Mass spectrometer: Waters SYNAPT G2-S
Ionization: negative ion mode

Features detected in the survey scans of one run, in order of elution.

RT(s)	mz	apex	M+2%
824	537.765	2.7e2	-
824	446.764	2.0e2	-
824	397.824	1.8e2	-
828	167.918	1.0e3	-
828	135.902	9.6e2	-
828	143.936	9.0e2	-
828	294.829	9.0e2	-
828	329.871	7.7e2	-
828	492.803	7.3e2	-
828	196.913	6.6e2	-
828	605.754	6.1e2	-
828	206.972	6.1e2	-
828	166.910	5.9e2	-
828	278.852	5.6e2	-
828	225.896	5.3e2	-
828	233.930	4.6e2	-
828	486.789	4.2e2	-
828	137.899	3.8e2	-
828	354.834	3.6e2	-
828	776.635	3.6e2	-
828	335.889	3.2e2	-
828	550.796	3.0e2	-
828	339.828	2.8e2	-
828	261.889	2.4e2	-
828	385.868	2.4e2	-
828	486.832	2.2e2	-
828	134.061	1.5e2	-
831	356.830	2.1e3	-
831	262.858	2.0e3	-
831	207.931	1.9e3	-
831	424.816	1.5e3	-
831	365.885	1.1e3	-
831	488.827	9.6e2	-
831	271.874	7.2e2	-
831	218.868	6.9e2	-
831	161.926	6.6e2	-
831	211.908	6.5e2	-
831	163.941	6.3e2	-
831	482.809	6.1e2	-
831	427.856	5.9e2	-
831	395.780	5.3e2	-
831	556.815	5.3e2	-
831	388.800	5.0e2	-
831	624.800	4.8e2	-
831	495.739	4.4e2	-
831	346.838	3.7e2	-
831	439.887	3.6e2	-
831	507.804	3.5e2	-
831	205.935	3.4e2	-
831	227.885	3.2e2	-
831	574.756	3.2e2	-
831	582.773	2.7e2	-
831	410.811	2.6e2	-
831	222.844	2.3e2	-
831	346.801	2.2e2	-
831	401.832	2.0e2	-
831	650.758	2.0e2	-
831	506.772	1.6e2	-
831	495.844	1.5e2	-
831	502.845	1.1e2	-
836	149.908	1.0e3	-
836	117.936	6.7e2	-
836	350.858	6.5e2	-
836	595.696	4.4e2	-
836	527.815	4.4e2	-
836	443.829	3.9e2	-
836	178.978	3.6e2	-
836	247.893	3.4e2	-
836	478.770	3.2e2	-
836	576.757	2.3e2	-
836	546.755	2.3e2	-
836	692.785	2.2e2	-
836	559.790	2.1e2	-
836	221.876	1.7e2	-
836	634.756	1.6e2	-
840	241.883	6.1e2	-
840	244.880	4.1e2	-
840	433.871	3.4e2	-
840	309.854	3.1e2	-
840	187.881	2.8e2	-
840	531.758	2.3e2	-
840	496.779	2.1e2	-
840	176.958	2.0e2	-
840	659.702	1.8e2	-
840	203.904	1.6e2	-
844	339.865	7.0e2	-
844	465.848	4.7e2	-
844	197.909	3.6e2	-
844	428.792	3.5e2	-
844	263.861	3.4e2	-
844	398.861	3.3e2	-
844	410.782	2.2e2	-
844	369.863	1.5e2	-
848	272.878	2.9e2	-
848	556.808	2.8e2	-
848	190.873	2.2e2	-
848	469.820	2.0e2	-
848	289.934	1.7e2	-
848	162.982	1.6e2	-
852	261.846	2.6e2	-
